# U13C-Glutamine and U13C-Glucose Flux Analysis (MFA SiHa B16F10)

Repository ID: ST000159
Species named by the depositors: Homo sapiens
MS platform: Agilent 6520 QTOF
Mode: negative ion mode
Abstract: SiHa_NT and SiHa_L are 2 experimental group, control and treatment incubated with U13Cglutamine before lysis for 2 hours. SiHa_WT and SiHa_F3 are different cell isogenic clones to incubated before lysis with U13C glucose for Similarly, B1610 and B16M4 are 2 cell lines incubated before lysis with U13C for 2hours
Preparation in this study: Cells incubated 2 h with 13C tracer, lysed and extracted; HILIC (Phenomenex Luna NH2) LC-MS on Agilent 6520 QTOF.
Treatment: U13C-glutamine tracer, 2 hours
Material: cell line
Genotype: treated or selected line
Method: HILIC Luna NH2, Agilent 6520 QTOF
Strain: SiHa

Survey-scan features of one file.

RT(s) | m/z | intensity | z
941 | 173.958 | 7.4e3 | -
941 | 189.055 | 4.9e3 | -
942 | 176.048 | 5.5e3 | -
942 | 218.068 | 3.3e3 | -
943 | 174.043 | 9.8e4 | -
943 | 130.053 | 1.6e4 | 1
944 | 178.055 | 4.9e3 | -
944 | 161.048 | 4.7e3 | -
944 | 613.143 | 4.6e3 | -
947 | 210.031 | 4.2e3 | -
950 | 194.945 | 3.7e3 | -
951 | 232.931 | 1.1e4 | -
952 | 136.943 | 1.0e4 | -
952 | 136.031 | 8.8e3 | -
952 | 116.969 | 3.2e3 | -
953 | 117.022 | 4.4e3 | -
954 | 133.021 | 6.3e4 | 1
955 | 115.010 | 1.6e4 | -
955 | 71.020 | 3.6e3 | -
956 | 137.034 | 3.9e4 | -
957 | 198.960 | 3.4e3 | -
958 | 172.965 | 6.2e4 | -
959 | 494.051 | 5.4e3 | -
960 | 236.995 | 1.9e4 | 1
960 | 628.059 | 1.7e4 | 1
960 | 608.082 | 1.3e4 | -
960 | 563.072 | 1.1e4 | 1
960 | 240.008 | 6.1e3 | -
960 | 210.921 | 4.0e3 | -
961 | 644.032 | 1.4e4 | 1
961 | 314.970 | 9.3e3 | -
961 | 235.998 | 4.7e3 | -
961 | 317.984 | 3.2e3 | -
962 | 302.540 | 2.6e4 | 2
962 | 236.991 | 1.9e4 | 1
963 | 606.077 | 2.3e5 | 1
963 | 241.006 | 1.2e4 | -
963 | 318.983 | 6.0e3 | 1
963 | 609.086 | 4.3e3 | -
964 | 194.940 | 3.8e3 | -
966 | 173.963 | 7.8e3 | -
967 | 565.050 | 5.2e4 | 1
967 | 587.031 | 4.7e3 | 1
968 | 282.027 | 4.9e3 | -
968 | 603.005 | 4.2e3 | -
969 | 425.082 | 1.2e4 | 1
973 | 252.916 | 9.0e3 | -
975 | 248.973 | 5.3e3 | -
975 | 348.906 | 4.3e3 | -
975 | 198.956 | 3.9e3 | -
976 | 330.895 | 3.2e3 | -
977 | 287.954 | 3.6e3 | -
977 | 444.908 | 3.2e3 | 1
978 | 288.951 | 1.4e4 | -
978 | 259.022 | 7.1e3 | -
978 | 274.887 | 3.4e3 | -
979 | 366.928 | 7.5e3 | 1
979 | 266.941 | 4.4e3 | -
979 | 188.963 | 3.2e3 | -
983 | 207.070 | 7.9e3 | -
983 | 982.996 | 3.4e3 | -
984 | 980.016 | 1.9e5 | 1
984 | 119.035 | 3.3e4 | 1
984 | 805.984 | 2.1e4 | 1
984 | 1040.036 | 1.2e4 | 1
984 | 966.000 | 7.3e3 | 1
986 | 354.045 | 6.2e3 | 1
988 | 323.029 | 7.4e3 | 1
989 | 386.033 | 5.1e3 | -
990 | 346.056 | 1.4e4 | 1
991 | 210.920 | 5.7e3 | -
991 | 121.030 | 3.4e3 | -
994 | 248.973 | 4.6e3 | -
994 | 236.024 | 3.5e3 | -
998 | 112.938 | 1.3e4 | -
998 | 234.922 | 4.2e3 | -
998 | 114.930 | 3.4e3 | -
999 | 240.871 | 3.4e3 | -
1001 | 175.044 | 2.0e4 | -
1002 | 1040.038 | 7.9e3 | 1
1006 | 307.079 | 6.7e3 | 2
1006 | 308.077 | 3.6e3 | -
1008 | 305.069 | 1.0e4 | 2
1010 | 611.144 | 4.4e4 | 1
1011 | 649.100 | 4.6e3 | 1
1011 | 436.970 | 3.7e3 | 1
1011 | 633.126 | 3.2e3 | -
1012 | 370.021 | 9.9e3 | -
1012 | 616.160 | 4.4e3 | -
1013 | 272.090 | 4.7e3 | -
1014 | 263.006 | 1.6e4 | 1
1018 | 234.915 | 4.3e4 | -
1018 | 312.892 | 3.0e4 | 1
1018 | 372.860 | 7.9e3 | -
1019 | 174.949 | 4.6e4 | -
1019 | 330.902 | 1.1e4 | 1
1019 | 236.912 | 4.5e3 | -
1019 | 408.879 | 3.8e3 | 1
1019 | 416.867 | 3.7e3 | 1
1020 | 252.924 | 2.3e4 | 1
1020 | 294.883 | 1.4e4 | -
1020 | 390.868 | 8.0e3 | 1
1020 | 253.923 | 3.3e3 | -
1021 | 235.915 | 6.0e3 | -
1024 | 248.973 | 3.8e3 | -
1034 | 192.905 | 9.4e3 | 1
1034 | 350.860 | 8.2e3 | 1
1035 | 247.057 | 5.9e3 | -
1035 | 116.963 | 4.5e3 | -
1036 | 194.907 | 9.9e4 | -
1036 | 272.883 | 3.1e4 | 1
1036 | 195.907 | 1.6e4 | -
1036 | 176.897 | 1.4e4 | -
1036 | 196.906 | 9.3e3 | 1
1036 | 270.886 | 6.7e3 | -
1037 | 116.929 | 8.8e3 | 1
1041 | 303.084 | 3.1e4 | -
1041 | 285.074 | 1.5e4 | 1
1042 | 362.052 | 3.8e3 | -
1047 | 304.083 | 7.0e3 | 1
1056 | 208.935 | 4.4e3 | -
1064 | 422.088 | 1.8e4 | 1
1068 | 286.912 | 5.0e3 | -
1074 | 579.026 | 9.6e3 | 1
1074 | 402.995 | 3.5e3 | -
1076 | 248.973 | 3.6e3 | -
1077 | 205.036 | 3.7e3 | -
1077 | 297.003 | 3.7e3 | -
1079 | 375.983 | 5.1e3 | -
1080 | 294.994 | 2.3e4 | -
1080 | 300.009 | 4.0e3 | -
1081 | 111.009 | 1.0e4 | -
1081 | 297.000 | 4.8e3 | -
1082 | 195.033 | 4.8e4 | -
1082 | 196.037 | 1.7e4 | 1
1082 | 299.007 | 7.9e3 | -
1082 | 114.020 | 4.8e3 | -
1083 | 191.020 | 1.4e5 | 1
1083 | 194.030 | 1.6e4 | -
1083 | 376.986 | 7.5e3 | -
1083 | 115.023 | 6.0e3 | -
1083 | 293.997 | 5.5e3 | -
1083 | 371.974 | 5.3e3 | -
1083 | 129.020 | 4.3e3 | -
1083 | 377.987 | 3.7e3 | -
1084 | 450.948 | 3.5e3 | -
1084 | 411.077 | 3.4e3 | 1
1085 | 372.971 | 2.0e4 | 1
1085 | 298.007 | 4.2e3 | -
1086 | 295.997 | 4.4e3 | -
1096 | 194.936 | 5.1e3 | -
1098 | 210.916 | 9.7e3 | -
1100 | 194.906 | 7.2e3 | 1
1106 | 286.912 | 4.0e3 | -
1107 | 440.132 | 3.0e4 | 1
1108 | 132.937 | 6.2e3 | -
1109 | 194.934 | 5.5e3 | -
1109 | 402.011 | 3.6e3 | -
1111 | 208.935 | 3.7e3 | -
1121 | 402.995 | 1.8e4 | -
1126 | 480.972 | 3.8e3 | -
1128 | 504.000 | 7.7e3 | 1
1130 | 426.022 | 4.4e4 | 1
1133 | 463.977 | 3.9e3 | -
1141 | 980.016 | 2.0e5 | -
1141 | 119.035 | 3.7e4 | 1
1141 | 805.985 | 2.6e4 | -
1141 | 1040.038 | 1.3e4 | 1
1141 | 965.999 | 6.5e3 | 1
1141 | 705.991 | 3.9e3 | -
1141 | 983.001 | 3.6e3 | -
1146 | 240.052 | 2.2e4 | 1
1147 | 216.052 | 7.2e3 | -
1148 | 302.052 | 9.0e4 | 1
1148 | 358.017 | 4.9e3 | -
1149 | 320.063 | 1.5e5 | 1
1149 | 424.036 | 1.7e4 | 1
1149 | 328.050 | 6.2e3 | -
1149 | 423.039 | 4.9e3 | -
1149 | 579.990 | 4.5e3 | 1
1149 | 172.062 | 4.3e3 | -
1149 | 325.080 | 3.8e3 | -
1150 | 501.016 | 4.7e3 | -
1150 | 196.062 | 3.5e3 | -
1151 | 502.013 | 1.9e4 | 1
1156 | 270.882 | 7.6e3 | -
1165 | 194.936 | 5.2e3 | -
1167 | 1040.038 | 8.4e3 | -
1171 | 194.905 | 6.5e3 | -
1177 | 194.907 | 6.5e3 | -
1178 | 436.970 | 3.3e3 | -
1179 | 442.017 | 5.4e3 | 1
1190 | 119.035 | 2.8e4 | -
1190 | 1040.037 | 9.5e3 | 1
1190 | 806.985 | 3.6e3 | -
1200 | 413.862 | 4.7e3 | -
1208 | 194.936 | 5.9e3 | -
1217 | 194.906 | 7.9e3 | -
1218 | 413.861 | 4.3e3 | -
1222 | 481.977 | 1.1e4 | -
1224 | 402.011 | 5.3e3 | -
1224 | 519.925 | 3.2e3 | -
1230 | 980.016 | 2.2e5 | 1
1230 | 119.036 | 4.5e4 | 1
1230 | 805.984 | 2.9e4 | 1
1230 | 1040.039 | 1.3e4 | 1
1230 | 966.002 | 6.3e3 | 1
1230 | 705.992 | 4.1e3 | -
1234 | 402.995 | 2.1e4 | 1
1237 | 482.961 | 6.0e4 | 1
1237 | 520.904 | 9.5e3 | -
1237 | 504.944 | 6.9e3 | -
1237 | 480.974 | 4.8e3 | -
1238 | 542.922 | 5.4e3 | -
1238 | 485.972 | 4.0e3 | -
1239 | 524.918 | 8.3e3 | 1
1239 | 580.815 | 5.1e3 | -
1240 | 158.926 | 4.0e3 | -
1244 | 427.025 | 5.5e3 | 1
1244 | 448.003 | 4.2e3 | -
1246 | 547.945 | 1.3e4 | 1
1247 | 426.022 | 4.3e4 | -
1247 | 543.943 | 2.0e4 | 1
1247 | 503.997 | 3.4e3 | -
1248 | 505.988 | 1.3e5 | 1
1248 | 527.969 | 1.2e4 | 1
1248 | 565.951 | 1.1e4 | -
1248 | 583.964 | 4.2e3 | -
1249 | 661.941 | 3.3e3 | 1
1253 | 1040.040 | 8.3e4 | 1
1253 | 805.985 | 7.2e4 | 1
1253 | 966.001 | 6.5e4 | 1
1253 | 982.996 | 1.7e4 | 1
1253 | 705.990 | 9.1e3 | -
1253 | 1001.918 | 8.1e3 | -
1253 | 999.919 | 7.8e3 | -
1253 | 691.974 | 5.8e3 | -
1254 | 980.018 | 5.4e5 | 1
1254 | 119.036 | 9.7e4 | 1
1254 | 996.011 | 6.0e3 | 1
1254 | 1030.013 | 3.7e3 | -
1255 | 955.971 | 5.5e4 | 1
1255 | 880.022 | 6.0e3 | -
1269 | 980.015 | 2.3e5 | 1
1269 | 119.036 | 5.1e4 | 1
1269 | 805.983 | 2.9e4 | 1
1269 | 1040.035 | 1.5e4 | 1
1269 | 965.997 | 6.5e3 | -
1269 | 705.990 | 4.3e3 | -
1277 | 210.915 | 6.3e3 | -
1277 | 194.935 | 6.0e3 | -
1283 | 413.861 | 5.2e3 | -
1296 | 502.837 | 4.0e3 | -
1300 | 521.982 | 1.2e4 | 1
1301 | 442.017 | 6.2e3 | -
1302 | 413.862 | 5.3e3 | -
1306 | 519.850 | 9.8e3 | -
1308 | 272.883 | 4.1e3 | -
1319 | 580.815 | 6.6e3 | -
1322 | 518.849 | 2.5e4 | -
1326 | 395.869 | 1.8e4 | -
1330 | 500.839 | 1.4e4 | -
1334 | 194.924 | 5.4e3 | -
1338 | 413.865 | 5.0e3 | -
1341 | 544.847 | 3.8e3 | 1
1342 | 622.823 | 6.2e3 | -
1343 | 458.830 | 5.6e3 | -
1345 | 621.826 | 4.0e3 | -
1345 | 681.793 | 4.0e3 | -
1352 | 980.019 | 2.0e5 | 1
1352 | 119.035 | 5.2e4 | 1
1352 | 805.986 | 2.7e4 | 1
1352 | 1040.041 | 1.3e4 | 1
1352 | 501.839 | 5.9e3 | -
1352 | 705.991 | 4.5e3 | -
1354 | 441.873 | 8.2e3 | -
1354 | 499.843 | 6.5e3 | -
1354 | 214.914 | 5.6e3 | -
1355 | 439.876 | 1.2e4 | -
1355 | 194.923 | 5.5e3 | -
1360 | 318.888 | 9.3e3 | -
1367 | 579.816 | 8.8e3 | -
1367 | 520.848 | 7.1e3 | -
1368 | 442.870 | 5.7e3 | -
1368 | 455.835 | 5.0e3 | -
1368 | 196.905 | 3.9e3 | -
1369 | 338.897 | 2.2e4 | -
1370 | 398.863 | 1.7e4 | -
1373 | 335.902 | 3.1e4 | -
1373 | 397.865 | 2.2e4 | -
1373 | 413.860 | 5.3e3 | -
1374 | 173.958 | 2.4e4 | -
1374 | 477.840 | 4.2e3 | -
1374 | 379.909 | 4.1e3 | -
1375 | 258.921 | 2.8e4 | -
1376 | 440.873 | 2.3e4 | -
1377 | 371.868 | 4.5e3 | -
1378 | 337.899 | 3.1e4 | -
1378 | 311.902 | 5.7e3 | -
1379 | 399.863 | 4.1e3 | -
1380 | 517.852 | 1.1e4 | -
1381 | 274.881 | 1.3e4 | -
1381 | 194.929 | 5.1e3 | -
1381 | 700.799 | 4.7e3 | -
1383 | 683.790 | 3.6e3 | -
1384 | 336.899 | 1.3e5 | -
1384 | 339.897 | 4.6e3 | -
1384 | 138.936 | 3.5e3 | -
1385 | 476.840 | 1.3e4 | -
1385 | 380.906 | 8.0e3 | -
1385 | 275.881 | 3.2e3 | -
1387 | 980.018 | 2.4e5 | 1
1387 | 119.035 | 6.5e4 | 1
1387 | 805.985 | 3.3e4 | 1
1387 | 1040.040 | 1.7e4 | 1
1387 | 966.001 | 9.2e3 | -
1387 | 705.989 | 4.0e3 | -
1387 | 880.024 | 3.2e3 | -
1387 | 999.922 | 3.2e3 | -
1389 | 155.947 | 1.6e4 | -
1389 | 312.899 | 5.6e3 | -
1390 | 232.925 | 5.6e4 | -
1390 | 370.868 | 1.7e4 | -
1390 | 259.921 | 5.9e3 | -
1390 | 372.866 | 4.1e3 | -
1391 | 396.865 | 7.3e4 | -
1391 | 310.902 | 2.4e4 | -
1391 | 293.891 | 1.3e4 | -
1391 | 257.925 | 7.3e3 | -
1391 | 186.974 | 5.0e3 | -
1392 | 639.784 | 4.1e3 | -
1393 | 352.858 | 1.6e4 | -
1393 | 156.946 | 1.2e4 | -
1393 | 234.922 | 8.9e3 | -
1393 | 137.937 | 4.2e3 | -
1394 | 415.875 | 5.4e3 | -
1395 | 172.958 | 2.3e5 | -
1395 | 154.948 | 1.4e5 | -
1396 | 955.971 | 1.2e4 | -
1396 | 354.856 | 3.7e3 | -
1397 | 456.832 | 1.8e4 | -
1397 | 577.819 | 9.1e3 | -
1397 | 560.807 | 4.1e3 | -
1398 | 474.843 | 5.2e4 | -
1398 | 136.944 | 3.7e4 | -
1398 | 335.909 | 3.1e4 | -
1398 | 234.930 | 8.7e3 | -
1399 | 172.966 | 2.3e5 | -
1399 | 175.051 | 1.8e4 | 1
1399 | 682.790 | 6.7e3 | -
1399 | 214.923 | 4.8e3 | -
1399 | 196.913 | 3.6e3 | -
1399 | 138.942 | 3.2e3 | -
1400 | 154.955 | 1.5e5 | -
1400 | 336.906 | 1.3e5 | -
1400 | 396.872 | 7.7e4 | 1
1400 | 352.866 | 1.6e4 | -
1400 | 274.889 | 1.3e4 | -
1400 | 293.899 | 1.3e4 | -
1400 | 380.913 | 7.6e3 | -
1400 | 263.012 | 7.4e3 | -
1400 | 457.832 | 7.1e3 | -
1400 | 536.807 | 6.1e3 | -
1400 | 594.778 | 3.7e3 | -
1401 | 338.904 | 2.2e4 | -
1401 | 370.876 | 1.8e4 | -
1401 | 155.955 | 1.6e4 | -
1401 | 473.846 | 1.2e4 | -
1401 | 318.896 | 8.5e3 | -
1401 | 311.909 | 5.3e3 | -
1401 | 760.767 | 4.6e3 | -
1401 | 416.873 | 4.4e3 | -
1402 | 306.087 | 8.2e3 | 1
1402 | 442.877 | 5.2e3 | 1
1402 | 137.947 | 4.2e3 | -
1404 | 258.933 | 2.6e4 | -
1404 | 580.824 | 6.7e3 | -
1404 | 501.847 | 5.2e3 | -
1404 | 339.907 | 4.0e3 | -
1404 | 399.874 | 3.5e3 | -
1405 | 414.881 | 1.8e4 | -
1405 | 293.902 | 1.4e4 | -
1405 | 458.839 | 5.7e3 | -
1405 | 477.848 | 4.1e3 | -
1405 | 196.917 | 3.6e3 | -
1405 | 210.926 | 3.3e3 | -
1406 | 335.913 | 3.2e4 | -
1406 | 174.966 | 2.1e4 | 1
1406 | 175.054 | 1.9e4 | -
1406 | 155.957 | 1.6e4 | -
1406 | 473.857 | 1.2e4 | -
1406 | 233.936 | 9.8e3 | -
1406 | 318.900 | 8.9e3 | 1
1406 | 457.843 | 6.7e3 | -
1406 | 536.818 | 5.6e3 | -
1406 | 270.891 | 3.3e3 | -
1407 | 439.885 | 1.0e4 | -
1407 | 234.933 | 8.8e3 | -
1407 | 380.916 | 7.4e3 | -
1407 | 353.869 | 4.5e3 | -
